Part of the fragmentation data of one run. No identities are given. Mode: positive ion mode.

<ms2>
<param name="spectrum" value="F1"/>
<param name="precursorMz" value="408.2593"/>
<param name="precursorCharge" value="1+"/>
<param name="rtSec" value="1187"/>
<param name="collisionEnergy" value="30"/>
<masses>53.1722 58.1361 79.7450 88.1121 205.5472 353.9665</masses>
<heights>739 743 999 904 819 705</heights>
</ms2>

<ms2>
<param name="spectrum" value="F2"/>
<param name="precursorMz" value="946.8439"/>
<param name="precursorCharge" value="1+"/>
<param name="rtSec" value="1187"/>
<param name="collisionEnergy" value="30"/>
<masses>190.7522 375.8207 377.6128 553.1057</masses>
<heights>799 887 870 999</heights>
</ms2>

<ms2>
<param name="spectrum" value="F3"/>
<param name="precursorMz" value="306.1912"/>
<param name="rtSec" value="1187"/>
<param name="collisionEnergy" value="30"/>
<masses>68.4688 154.1739</masses>
<heights>999 901</heights>
</ms2>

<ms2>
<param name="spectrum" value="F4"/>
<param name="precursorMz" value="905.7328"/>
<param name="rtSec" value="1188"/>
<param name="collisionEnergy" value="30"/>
<masses>95.0847 109.1013 117.0697 118.0728 131.0849 159.1171 201.1635 202.1662 300.2614 584.4713 585.4841 586.4827 590.5228 905.7410</masses>
<heights>999 798 963 657 969 877 830 632 668 703 871 768 765 625</heights>
</ms2>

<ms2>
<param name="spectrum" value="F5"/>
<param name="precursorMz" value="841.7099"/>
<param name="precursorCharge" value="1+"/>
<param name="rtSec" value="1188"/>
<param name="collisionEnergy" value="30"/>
<masses>107.0848 111.4612 127.5157 129.3522 184.0741 196.3716 623.4423</masses>
<heights>669 794 637 763 999 681 697</heights>
</ms2>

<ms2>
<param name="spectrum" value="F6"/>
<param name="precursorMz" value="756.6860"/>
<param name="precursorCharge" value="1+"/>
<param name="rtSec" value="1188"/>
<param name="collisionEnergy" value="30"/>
<masses>104.9590 142.8983 632.5302</masses>
<heights>942 999 964</heights>
</ms2>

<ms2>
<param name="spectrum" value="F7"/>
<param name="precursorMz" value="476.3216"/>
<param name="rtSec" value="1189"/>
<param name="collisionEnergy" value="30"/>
<masses>65.9902 88.1121 96.5810 102.1274 220.6808 311.3916 318.6419</masses>
<heights>240 999 177 373 222 198 222</heights>
</ms2>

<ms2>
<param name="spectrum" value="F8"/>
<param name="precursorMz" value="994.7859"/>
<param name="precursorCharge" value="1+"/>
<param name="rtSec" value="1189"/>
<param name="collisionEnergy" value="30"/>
<masses>221.0850 310.3111 418.7699 482.1241 587.5408 756.9351</masses>
<heights>600 856 575 543 999 519</heights>
</ms2>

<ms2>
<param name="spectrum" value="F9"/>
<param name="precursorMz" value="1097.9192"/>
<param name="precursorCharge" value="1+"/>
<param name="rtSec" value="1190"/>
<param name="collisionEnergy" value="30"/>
<masses>184.0737 310.3110 603.5370 912.6943</masses>
<heights>270 499 999 239</heights>
</ms2>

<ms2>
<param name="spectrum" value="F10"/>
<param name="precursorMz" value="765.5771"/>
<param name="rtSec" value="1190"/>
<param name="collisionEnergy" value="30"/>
<masses>102.1274 103.1309 121.1015 489.0585 549.4778</masses>
<heights>999 133 80 63 73</heights>
</ms2>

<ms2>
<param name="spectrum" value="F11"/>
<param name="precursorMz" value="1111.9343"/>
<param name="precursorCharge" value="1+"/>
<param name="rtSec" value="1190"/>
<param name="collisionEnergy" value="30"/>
<masses>218.9590 310.3085 421.0682 603.5336 659.5389</masses>
<heights>135 177 145 999 175</heights>
</ms2>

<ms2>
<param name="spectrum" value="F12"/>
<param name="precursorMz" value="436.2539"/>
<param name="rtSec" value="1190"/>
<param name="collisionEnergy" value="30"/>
<masses>71.0854 102.9507 149.0233 167.0340</masses>
<heights>148 61 999 226</heights>
</ms2>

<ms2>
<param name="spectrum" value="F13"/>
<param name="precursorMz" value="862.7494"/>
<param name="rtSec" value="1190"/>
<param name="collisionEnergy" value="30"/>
<masses>95.0856 121.1012 122.0360 154.0821 184.0744 235.2031 549.4767 561.4902 575.5037 577.4872 603.5240</masses>
<heights>435 374 268 289 366 310 338 363 999 830 347</heights>
</ms2>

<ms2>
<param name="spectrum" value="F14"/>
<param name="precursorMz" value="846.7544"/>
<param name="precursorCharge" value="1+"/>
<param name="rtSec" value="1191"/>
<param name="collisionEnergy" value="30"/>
<masses>102.1277 184.0737 441.0054 492.1385 705.6721</masses>
<heights>999 508 288 276 359</heights>
</ms2>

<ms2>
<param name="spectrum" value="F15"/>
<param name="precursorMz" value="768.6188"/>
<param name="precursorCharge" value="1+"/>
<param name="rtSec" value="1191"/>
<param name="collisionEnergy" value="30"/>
<masses>184.0734 230.9751 452.7626 484.9017 636.9197 638.7498 768.6162</masses>
<heights>145 98 119 95 94 121 999</heights>
</ms2>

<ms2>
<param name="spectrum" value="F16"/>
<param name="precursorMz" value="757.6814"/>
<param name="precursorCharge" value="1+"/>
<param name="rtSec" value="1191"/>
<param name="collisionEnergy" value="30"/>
<masses>119.0744 131.0931 147.9971 614.9199</masses>
<heights>789 948 999 959</heights>
</ms2>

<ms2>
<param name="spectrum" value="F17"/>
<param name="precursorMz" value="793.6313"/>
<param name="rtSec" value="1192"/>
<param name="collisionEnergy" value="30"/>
<masses>132.1388 184.0739 282.7536 300.1862 531.4454 793.6294</masses>
<heights>54 112 65 59 65 999</heights>
</ms2>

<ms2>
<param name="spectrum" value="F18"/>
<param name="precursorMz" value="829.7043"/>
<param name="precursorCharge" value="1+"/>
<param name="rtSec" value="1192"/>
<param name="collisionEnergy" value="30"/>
<masses>113.9437 184.0736 761.9809</masses>
<heights>429 999 452</heights>
</ms2>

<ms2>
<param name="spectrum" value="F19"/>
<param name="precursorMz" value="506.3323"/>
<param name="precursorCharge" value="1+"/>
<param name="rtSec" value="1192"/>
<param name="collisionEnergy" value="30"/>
<masses>80.1789 88.1118 102.1280 177.6721 247.3769 404.1759</masses>
<heights>123 999 264 138 128 140</heights>
</ms2>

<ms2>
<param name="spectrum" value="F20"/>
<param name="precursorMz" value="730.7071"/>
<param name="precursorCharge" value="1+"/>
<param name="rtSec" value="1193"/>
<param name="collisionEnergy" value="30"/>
<masses>83.9945 339.2901 372.2229 639.6946</masses>
<heights>426 999 473 473</heights>
</ms2>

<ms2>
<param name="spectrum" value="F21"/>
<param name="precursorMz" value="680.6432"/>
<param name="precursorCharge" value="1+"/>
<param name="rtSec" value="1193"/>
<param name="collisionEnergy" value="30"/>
<masses>88.1121 495.2646 496.2635 526.1968 536.7775 551.3312 607.3910</masses>
<heights>802 999 462 533 491 610 602</heights>
</ms2>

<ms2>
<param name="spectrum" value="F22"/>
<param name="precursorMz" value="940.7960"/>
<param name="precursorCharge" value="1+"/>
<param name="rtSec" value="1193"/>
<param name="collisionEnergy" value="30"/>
<masses>99.2646 176.6824 184.0734 191.4736 314.5449</masses>
<heights>852 740 999 730 762</heights>
</ms2>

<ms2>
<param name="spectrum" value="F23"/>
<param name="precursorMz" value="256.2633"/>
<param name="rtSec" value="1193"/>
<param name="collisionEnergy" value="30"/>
<masses>61.9389 194.0097 256.2633</masses>
<heights>100 193 999</heights>
</ms2>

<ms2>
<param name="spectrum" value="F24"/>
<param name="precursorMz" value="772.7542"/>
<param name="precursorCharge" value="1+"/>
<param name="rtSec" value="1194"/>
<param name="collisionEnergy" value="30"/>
<masses>88.1119 161.8244 172.8738 184.0740</masses>
<heights>999 176 178 552</heights>
</ms2>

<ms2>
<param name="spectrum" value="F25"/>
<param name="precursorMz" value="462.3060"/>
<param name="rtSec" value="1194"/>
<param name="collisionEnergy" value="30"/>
<masses>87.0439 88.1119 102.1278 192.0448</masses>
<heights>121 999 374 131</heights>
</ms2>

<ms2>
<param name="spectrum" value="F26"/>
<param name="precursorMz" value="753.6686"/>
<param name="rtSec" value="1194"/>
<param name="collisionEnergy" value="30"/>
<masses>83.0859 88.1122 123.1167 143.0147 184.0723 228.8836 467.4000 495.4298 496.4333 509.4496 524.4714</masses>
<heights>603 663 742 488 947 627 744 873 999 654 726</heights>
</ms2>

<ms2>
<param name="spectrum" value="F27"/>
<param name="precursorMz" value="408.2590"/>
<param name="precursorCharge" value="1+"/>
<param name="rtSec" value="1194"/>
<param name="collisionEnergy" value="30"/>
<masses>74.0722 85.0670 88.1121 99.0441 146.1339 180.0977 195.1230 242.9014</masses>
<heights>384 370 999 437 347 426 759 407</heights>
</ms2>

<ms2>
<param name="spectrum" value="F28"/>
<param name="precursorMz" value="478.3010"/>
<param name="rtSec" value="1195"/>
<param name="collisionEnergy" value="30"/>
<masses>88.1119</masses>
<heights>999</heights>
</ms2>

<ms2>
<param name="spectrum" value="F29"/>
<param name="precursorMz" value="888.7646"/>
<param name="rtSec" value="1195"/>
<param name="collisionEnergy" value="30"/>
<masses>95.0855 102.1273 184.0735 575.5065 587.5069 598.9224 603.5029</masses>
<heights>723 431 999 776 429 368 746</heights>
</ms2>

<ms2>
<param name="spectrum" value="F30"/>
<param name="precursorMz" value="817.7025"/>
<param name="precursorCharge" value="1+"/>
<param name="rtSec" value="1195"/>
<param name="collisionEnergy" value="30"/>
<masses>88.8360 121.2710 184.0737 184.5328 221.5804 817.7065</masses>
<heights>234 216 999 249 231 283</heights>
</ms2>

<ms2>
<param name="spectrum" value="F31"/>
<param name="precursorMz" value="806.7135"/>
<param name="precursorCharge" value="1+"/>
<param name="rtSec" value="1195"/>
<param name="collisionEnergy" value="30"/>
<masses>182.0253 184.0743 197.6042 201.5527 465.0406</masses>
<heights>562 999 558 551 602</heights>
</ms2>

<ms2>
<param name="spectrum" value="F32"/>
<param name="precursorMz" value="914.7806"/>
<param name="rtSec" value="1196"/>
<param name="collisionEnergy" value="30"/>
<masses>135.1169 155.0423 166.8278 179.1431 184.0733 216.8818 227.9173 491.2560 505.0006 575.5057</masses>
<heights>99 89 90 96 999 96 102 81 96 120</heights>
</ms2>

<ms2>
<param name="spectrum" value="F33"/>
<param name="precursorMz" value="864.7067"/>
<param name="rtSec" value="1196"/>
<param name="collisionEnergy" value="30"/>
<masses>95.0852 96.8988 97.1013 109.1017 151.1486 184.0720 373.2358 392.2111 549.4865 577.5005 579.4928 591.5091 605.5135 665.3343</masses>
<heights>633 447 675 447 561 558 428 418 719 999 648 543 500 543</heights>
</ms2>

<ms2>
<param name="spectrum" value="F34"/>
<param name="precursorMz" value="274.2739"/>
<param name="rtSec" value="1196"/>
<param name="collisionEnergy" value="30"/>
<masses>51.8830 56.0887 108.7973 115.6269 131.8327 218.5435 274.2739</masses>
<heights>111 113 145 97 118 106 999</heights>
</ms2>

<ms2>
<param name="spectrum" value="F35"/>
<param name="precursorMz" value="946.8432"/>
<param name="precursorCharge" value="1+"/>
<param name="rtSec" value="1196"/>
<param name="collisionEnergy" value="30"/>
<masses>259.4286</masses>
<heights>999</heights>
</ms2>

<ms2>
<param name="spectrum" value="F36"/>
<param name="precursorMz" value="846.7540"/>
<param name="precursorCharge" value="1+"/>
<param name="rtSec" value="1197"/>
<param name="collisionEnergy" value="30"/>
<masses>184.0721 185.1262 359.5815</masses>
<heights>921 999 759</heights>
</ms2>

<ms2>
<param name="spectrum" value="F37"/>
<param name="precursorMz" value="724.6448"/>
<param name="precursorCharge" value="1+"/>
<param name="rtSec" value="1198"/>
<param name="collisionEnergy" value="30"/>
<masses>81.0697 83.0851 95.0854 97.1011 102.1278 123.1156 135.1171 175.1491 285.2218 303.2332 460.3416 592.8727 706.7050</masses>
<heights>254 285 266 282 499 251 304 300 547 999 258 309 422</heights>
</ms2>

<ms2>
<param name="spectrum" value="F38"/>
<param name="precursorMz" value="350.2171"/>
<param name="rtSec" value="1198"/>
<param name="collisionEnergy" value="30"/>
<masses>52.9619 57.3631 68.6639 122.9805 124.5702 188.5920 220.7113 251.6906 287.6928</masses>
<heights>872 892 940 879 964 999 881 957 944</heights>
</ms2>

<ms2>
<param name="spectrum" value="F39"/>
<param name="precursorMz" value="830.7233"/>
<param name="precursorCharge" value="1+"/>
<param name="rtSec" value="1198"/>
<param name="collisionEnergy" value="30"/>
<masses>88.8830 93.0699 95.0856 109.1014 184.0743 415.3905</masses>
<heights>576 618 672 605 999 540</heights>
</ms2>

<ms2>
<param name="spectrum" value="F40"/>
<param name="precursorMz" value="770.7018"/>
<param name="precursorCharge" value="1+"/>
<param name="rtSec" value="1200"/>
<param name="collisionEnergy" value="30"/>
<masses>184.0741 480.4224 500.2531</masses>
<heights>999 548 512</heights>
</ms2>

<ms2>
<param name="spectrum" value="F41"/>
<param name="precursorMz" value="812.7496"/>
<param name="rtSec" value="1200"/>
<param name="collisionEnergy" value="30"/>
<masses>88.1119 102.1279 184.0721 271.1655</masses>
<heights>999 69 45 45</heights>
</ms2>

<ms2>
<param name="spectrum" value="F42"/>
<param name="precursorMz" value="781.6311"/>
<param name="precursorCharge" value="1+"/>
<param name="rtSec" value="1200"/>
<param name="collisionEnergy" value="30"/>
<masses>105.0729 184.0738 513.3896 519.4366 533.4557 541.4223 555.4371 626.8180 781.6304</masses>
<heights>33 44 49 59 82 70 68 35 999</heights>
</ms2>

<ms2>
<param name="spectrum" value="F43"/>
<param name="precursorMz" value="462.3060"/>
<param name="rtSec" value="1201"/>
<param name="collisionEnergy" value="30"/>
<masses>74.0963 88.1118 102.1278 114.9946</masses>
<heights>143 999 740 147</heights>
</ms2>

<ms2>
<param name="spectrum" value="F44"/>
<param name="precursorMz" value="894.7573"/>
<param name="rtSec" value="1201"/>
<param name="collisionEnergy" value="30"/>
<masses>95.0854 107.0853 109.1012 121.1012 135.1166 159.0638 203.1526 254.9218 295.7126 571.4741 575.9941 598.4955</masses>
<heights>713 782 804 841 999 718 646 522 580 585 622 897</heights>
</ms2>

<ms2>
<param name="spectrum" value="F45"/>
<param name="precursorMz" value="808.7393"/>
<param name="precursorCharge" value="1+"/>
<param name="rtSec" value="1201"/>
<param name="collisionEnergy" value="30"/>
<masses>88.1120 90.8909 184.0734 219.8601 590.9996 614.1871</masses>
<heights>999 106 227 105 117 112</heights>
</ms2>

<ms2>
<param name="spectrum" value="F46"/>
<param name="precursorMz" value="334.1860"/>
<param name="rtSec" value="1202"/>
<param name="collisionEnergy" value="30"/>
<masses>97.0645 113.0590 171.0562 234.2500</masses>
<heights>827 999 841 805</heights>
</ms2>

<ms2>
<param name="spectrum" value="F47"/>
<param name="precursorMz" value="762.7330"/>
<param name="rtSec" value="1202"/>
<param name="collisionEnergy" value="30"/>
<masses>88.1119</masses>
<heights>999</heights>
</ms2>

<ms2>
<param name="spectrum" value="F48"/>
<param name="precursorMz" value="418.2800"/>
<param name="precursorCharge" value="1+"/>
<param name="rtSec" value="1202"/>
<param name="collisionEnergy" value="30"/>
<masses>57.9942 88.1119 102.1276 348.0470</masses>
<heights>139 999 367 145</heights>
</ms2>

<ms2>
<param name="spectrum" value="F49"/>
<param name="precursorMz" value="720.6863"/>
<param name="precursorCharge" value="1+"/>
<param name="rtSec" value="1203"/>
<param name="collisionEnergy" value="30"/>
<masses>88.1118 111.1159 140.6361 220.7188</masses>
<heights>864 999 650 659</heights>
</ms2>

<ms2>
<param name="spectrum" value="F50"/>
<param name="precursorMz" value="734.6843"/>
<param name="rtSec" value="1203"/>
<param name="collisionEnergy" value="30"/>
<masses>88.1119 105.9339 160.3591 176.4514</masses>
<heights>999 24 26 25</heights>
</ms2>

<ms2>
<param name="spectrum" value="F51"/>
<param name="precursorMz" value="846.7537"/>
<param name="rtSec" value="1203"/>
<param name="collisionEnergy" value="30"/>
<masses>120.8870 174.0036 184.0738</masses>
<heights>657 626 999</heights>
</ms2>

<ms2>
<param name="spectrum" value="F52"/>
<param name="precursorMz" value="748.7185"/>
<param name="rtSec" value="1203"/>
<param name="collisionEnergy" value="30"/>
<masses>80.3200 88.1123 99.4474 102.1275 119.5689</masses>
<heights>75 124 72 999 78</heights>
</ms2>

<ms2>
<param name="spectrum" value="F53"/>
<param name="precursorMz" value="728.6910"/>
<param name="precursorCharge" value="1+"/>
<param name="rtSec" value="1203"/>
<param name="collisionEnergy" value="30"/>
<masses>88.1123 95.0854 109.1015 165.8793 282.7371 310.3104 484.5794</masses>
<heights>880 717 999 577 611 985 712</heights>
</ms2>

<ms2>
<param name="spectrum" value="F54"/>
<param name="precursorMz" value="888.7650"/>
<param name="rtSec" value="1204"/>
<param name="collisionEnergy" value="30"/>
<masses>95.0855 109.1012 121.1015 135.1173 299.2589 325.2765 520.4998 549.4875 575.4990 603.5092</masses>
<heights>597 570 480 582 412 745 433 999 748 421</heights>
</ms2>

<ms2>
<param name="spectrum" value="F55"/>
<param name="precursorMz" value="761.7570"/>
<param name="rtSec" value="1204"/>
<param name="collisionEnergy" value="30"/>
<masses>88.1120 89.0606 184.0742 192.2085 230.9313 284.0544</masses>
<heights>999 33 40 31 31 27</heights>
</ms2>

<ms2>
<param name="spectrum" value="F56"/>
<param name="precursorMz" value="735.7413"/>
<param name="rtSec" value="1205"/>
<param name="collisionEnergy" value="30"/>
<masses>88.1121 257.4636 663.8753 723.1989</masses>
<heights>999 200 181 186</heights>
</ms2>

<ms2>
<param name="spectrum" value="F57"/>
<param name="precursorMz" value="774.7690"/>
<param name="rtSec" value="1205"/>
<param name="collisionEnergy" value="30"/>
<masses>88.1122 102.1277 103.9237 184.0741 241.8229 496.2249 540.5192</masses>
<heights>943 999 307 741 277 293 302</heights>
</ms2>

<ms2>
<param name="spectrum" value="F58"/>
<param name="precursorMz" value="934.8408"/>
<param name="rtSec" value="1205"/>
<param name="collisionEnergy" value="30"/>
<masses>102.1278 241.8906 675.6315 879.3715</masses>
<heights>806 905 999 979</heights>
</ms2>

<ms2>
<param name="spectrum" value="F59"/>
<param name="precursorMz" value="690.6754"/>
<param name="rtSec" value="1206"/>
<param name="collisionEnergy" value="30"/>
<masses>85.1146 95.0851 124.1219 165.8595 166.9123 184.0728 263.2376 277.3235</masses>
<heights>859 996 747 697 794 999 936 875</heights>
</ms2>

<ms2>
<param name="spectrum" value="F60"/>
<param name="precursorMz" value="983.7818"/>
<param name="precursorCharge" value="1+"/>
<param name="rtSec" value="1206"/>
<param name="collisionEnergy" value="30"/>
<masses>116.8382 310.3113 575.5463 576.5397</masses>
<heights>370 999 526 441</heights>
</ms2>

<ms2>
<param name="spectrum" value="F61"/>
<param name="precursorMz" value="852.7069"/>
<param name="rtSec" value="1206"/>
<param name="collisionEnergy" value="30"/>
<masses>95.0851 109.1012 141.1749 184.0733 211.1938 219.7538 434.6671 537.4728 849.0380</masses>
<heights>930 829 673 999 712 637 793 793 646</heights>
</ms2>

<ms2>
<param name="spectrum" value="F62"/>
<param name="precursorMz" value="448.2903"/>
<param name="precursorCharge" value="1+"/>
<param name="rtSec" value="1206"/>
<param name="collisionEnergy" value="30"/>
<masses>74.0965 88.1118 102.1275 139.5815 170.7372</masses>
<heights>92 999 164 61 71</heights>
</ms2>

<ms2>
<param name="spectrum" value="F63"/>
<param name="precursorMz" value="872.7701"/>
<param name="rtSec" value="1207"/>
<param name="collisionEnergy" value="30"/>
<masses>95.0852 184.0732 506.5928 557.5325 623.1012 731.6903</masses>
<heights>612 504 452 436 496 999</heights>
</ms2>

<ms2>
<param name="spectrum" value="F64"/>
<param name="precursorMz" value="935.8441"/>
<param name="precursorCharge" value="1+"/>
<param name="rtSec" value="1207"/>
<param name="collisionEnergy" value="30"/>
<masses>111.1191 686.3552 914.4359</masses>
<heights>871 967 999</heights>
</ms2>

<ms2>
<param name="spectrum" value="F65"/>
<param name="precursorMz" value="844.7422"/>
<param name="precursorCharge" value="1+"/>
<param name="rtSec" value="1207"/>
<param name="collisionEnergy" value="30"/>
<masses>161.9074 184.0731 203.2152 269.9318 528.6039</masses>
<heights>752 999 710 730 769</heights>
</ms2>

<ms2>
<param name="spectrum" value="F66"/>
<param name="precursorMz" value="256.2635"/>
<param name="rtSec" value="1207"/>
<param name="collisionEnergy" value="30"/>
<masses>57.0591 194.0093 256.2638</masses>
<heights>116 128 999</heights>
</ms2>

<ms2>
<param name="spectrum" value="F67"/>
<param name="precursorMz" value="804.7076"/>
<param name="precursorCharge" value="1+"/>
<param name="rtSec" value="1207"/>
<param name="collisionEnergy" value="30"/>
<masses>93.0697 95.0851 97.1012 102.1275 109.1011 121.1012 133.0857 135.1160 149.1339 184.0731 497.7547 509.4477 547.4624 561.4774</masses>
<heights>543 863 423 999 537 428 496 469 367 705 419 383 553 429</heights>
</ms2>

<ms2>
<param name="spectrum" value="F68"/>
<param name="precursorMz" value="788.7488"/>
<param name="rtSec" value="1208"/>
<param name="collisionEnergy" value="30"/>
<masses>84.9489 88.1119 184.0739 289.0194</masses>
<heights>61 999 228 71</heights>
</ms2>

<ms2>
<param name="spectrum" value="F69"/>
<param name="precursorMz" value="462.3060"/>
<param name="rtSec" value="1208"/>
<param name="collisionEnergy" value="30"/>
<masses>88.1119 100.6548 102.1277 133.1136</masses>
<heights>999 94 467 105</heights>
</ms2>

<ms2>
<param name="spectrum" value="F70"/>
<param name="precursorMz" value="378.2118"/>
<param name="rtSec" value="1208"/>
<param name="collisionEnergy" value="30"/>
<masses>74.0968 88.1119 99.0440 101.0596 317.8559</masses>
<heights>560 999 636 529 618</heights>
</ms2>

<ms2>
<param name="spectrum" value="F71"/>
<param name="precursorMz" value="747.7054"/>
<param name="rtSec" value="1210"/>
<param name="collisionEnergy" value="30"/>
<masses>88.1119 89.0595 103.8963 205.0946 232.2224</masses>
<heights>999 43 39 41 41</heights>
</ms2>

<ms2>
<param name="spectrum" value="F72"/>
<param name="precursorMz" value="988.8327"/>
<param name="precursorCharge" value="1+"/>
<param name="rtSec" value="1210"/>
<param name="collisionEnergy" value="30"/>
<masses>221.2791 251.1956 517.5162 555.5171</masses>
<heights>837 924 999 964</heights>
</ms2>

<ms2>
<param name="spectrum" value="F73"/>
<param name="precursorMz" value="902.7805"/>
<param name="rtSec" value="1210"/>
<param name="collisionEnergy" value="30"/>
<masses>95.0854 98.0898 102.1276 109.1014 121.1010 175.1495 184.0733 285.2232 307.8413 460.3654 563.5001 589.5255 617.5016</masses>
<heights>999 339 795 383 769 390 649 477 402 400 924 490 367</heights>
</ms2>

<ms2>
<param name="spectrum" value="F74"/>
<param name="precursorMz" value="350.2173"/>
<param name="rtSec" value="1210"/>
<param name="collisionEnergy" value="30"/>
<masses>67.0812 187.7798 196.8916 241.1471</masses>
<heights>940 994 999 882</heights>
</ms2>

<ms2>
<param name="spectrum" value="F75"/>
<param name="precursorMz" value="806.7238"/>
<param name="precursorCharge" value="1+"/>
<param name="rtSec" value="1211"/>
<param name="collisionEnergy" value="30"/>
<masses>89.0039 95.0854 97.1017 103.0773 184.0733 507.4356 509.4504 534.4571 535.4677 537.4810 575.4929</masses>
<heights>408 675 459 470 913 678 742 999 793 595 714</heights>
</ms2>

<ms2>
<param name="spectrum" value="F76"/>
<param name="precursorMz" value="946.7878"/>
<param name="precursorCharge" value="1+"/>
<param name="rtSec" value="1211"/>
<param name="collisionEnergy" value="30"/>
<masses>102.1275 133.7377 191.5269</masses>
<heights>999 742 880</heights>
</ms2>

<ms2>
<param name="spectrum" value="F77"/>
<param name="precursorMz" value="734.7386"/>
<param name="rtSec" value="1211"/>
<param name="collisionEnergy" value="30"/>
<masses>88.1119 94.1159 98.5910 102.5329 151.3953 287.4061 429.2252</masses>
<heights>999 669 750 700 849 712 779</heights>
</ms2>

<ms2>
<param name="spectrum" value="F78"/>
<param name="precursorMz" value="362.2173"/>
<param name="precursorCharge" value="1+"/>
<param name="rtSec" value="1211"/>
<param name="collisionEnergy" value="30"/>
<masses>67.5778 67.6051 88.1121 97.8862 99.0440 115.3105</masses>
<heights>437 430 999 439 462 489</heights>
</ms2>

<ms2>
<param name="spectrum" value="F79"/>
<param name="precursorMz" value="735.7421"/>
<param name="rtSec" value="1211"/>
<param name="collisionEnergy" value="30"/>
<masses>88.1121 102.1275 108.9564 449.0361</masses>
<heights>999 796 652 734</heights>
</ms2>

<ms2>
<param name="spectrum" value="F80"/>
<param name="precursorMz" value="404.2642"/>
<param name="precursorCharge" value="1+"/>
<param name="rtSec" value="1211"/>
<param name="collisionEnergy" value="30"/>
<masses>68.9356 88.1117 102.1274 175.5025</masses>
<heights>97 999 172 98</heights>
</ms2>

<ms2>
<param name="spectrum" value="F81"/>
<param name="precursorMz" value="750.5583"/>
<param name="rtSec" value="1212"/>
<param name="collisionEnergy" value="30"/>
<masses>88.1119 89.1155 102.1279</masses>
<heights>999 37 23</heights>
</ms2>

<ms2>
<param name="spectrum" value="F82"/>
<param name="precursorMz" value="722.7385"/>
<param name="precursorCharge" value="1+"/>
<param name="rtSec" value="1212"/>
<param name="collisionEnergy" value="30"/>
<masses>88.1119 102.9570 572.4463</masses>
<heights>999 100 121</heights>
</ms2>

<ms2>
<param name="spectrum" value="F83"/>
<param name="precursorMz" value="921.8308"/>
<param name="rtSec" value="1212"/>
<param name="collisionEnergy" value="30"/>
<masses>107.0856 109.1008 119.0856 121.1015 132.0892 135.1167 161.1332 201.1645 341.3016 601.5108 602.5236 603.5461 604.5392 606.5488</masses>
<heights>374 478 531 708 360 388 388 353 369 999 947 473 480 344</heights>
</ms2>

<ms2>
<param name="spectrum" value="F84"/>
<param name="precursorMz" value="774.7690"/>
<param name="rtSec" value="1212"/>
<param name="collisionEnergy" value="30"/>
<masses>88.1119 184.0741</masses>
<heights>999 31</heights>
</ms2>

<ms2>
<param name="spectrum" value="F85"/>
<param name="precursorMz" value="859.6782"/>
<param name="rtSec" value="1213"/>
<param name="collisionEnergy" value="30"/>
<masses>96.9157 131.1546 153.0948 184.0732 312.9168 456.8975 859.6772</masses>
<heights>45 48 56 71 53 60 999</heights>
</ms2>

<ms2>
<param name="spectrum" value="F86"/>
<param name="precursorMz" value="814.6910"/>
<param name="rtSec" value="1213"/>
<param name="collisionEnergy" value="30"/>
<masses>88.1119 175.0229 178.9447 184.0733</masses>
<heights>999 420 487 484</heights>
</ms2>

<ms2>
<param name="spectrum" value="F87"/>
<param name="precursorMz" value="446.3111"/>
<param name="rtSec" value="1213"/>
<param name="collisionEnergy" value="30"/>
<masses>55.7720 66.6800 85.6344 88.1119 102.1276 110.5351 180.5127 211.3053 244.8199</masses>
<heights>101 96 106 999 383 102 92 97 105</heights>
</ms2>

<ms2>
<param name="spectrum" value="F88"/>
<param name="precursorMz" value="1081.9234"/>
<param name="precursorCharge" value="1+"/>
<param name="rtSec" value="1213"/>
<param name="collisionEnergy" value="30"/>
<masses>305.6049 480.6546 486.8568 491.1802</masses>
<heights>999 963 869 989</heights>
</ms2>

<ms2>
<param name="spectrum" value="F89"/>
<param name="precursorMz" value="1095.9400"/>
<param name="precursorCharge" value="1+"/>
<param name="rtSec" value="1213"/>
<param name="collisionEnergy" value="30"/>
<masses>155.9550 164.8871 310.3101 625.8859</masses>
<heights>577 605 999 620</heights>
</ms2>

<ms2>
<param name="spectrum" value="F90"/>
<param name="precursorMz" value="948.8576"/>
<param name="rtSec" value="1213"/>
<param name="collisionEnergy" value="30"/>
<masses>194.0058 256.3094 270.2832 792.0483</masses>
<heights>871 821 903 999</heights>
</ms2>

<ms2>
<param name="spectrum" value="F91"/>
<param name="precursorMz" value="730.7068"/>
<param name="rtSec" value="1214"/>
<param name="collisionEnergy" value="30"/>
<masses>78.9412 88.1118 92.9881 122.1531 127.9060 135.1427 339.2903</masses>
<heights>574 600 557 566 604 559 999</heights>
</ms2>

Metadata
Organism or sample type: Caenorhabditis elegans
Acquired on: Thermo Orbitrap ID-X Tribrid
Run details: method: positive mode lipidomics, C18; medium: NGM plates with OP50, 51 mM NaCl; material: whole worms (day 1 adults); genotype: osm-8(dr170) ptr-23(dr180) double mutant; time: day 1 adult; sample source: C.Elegans tissue
Data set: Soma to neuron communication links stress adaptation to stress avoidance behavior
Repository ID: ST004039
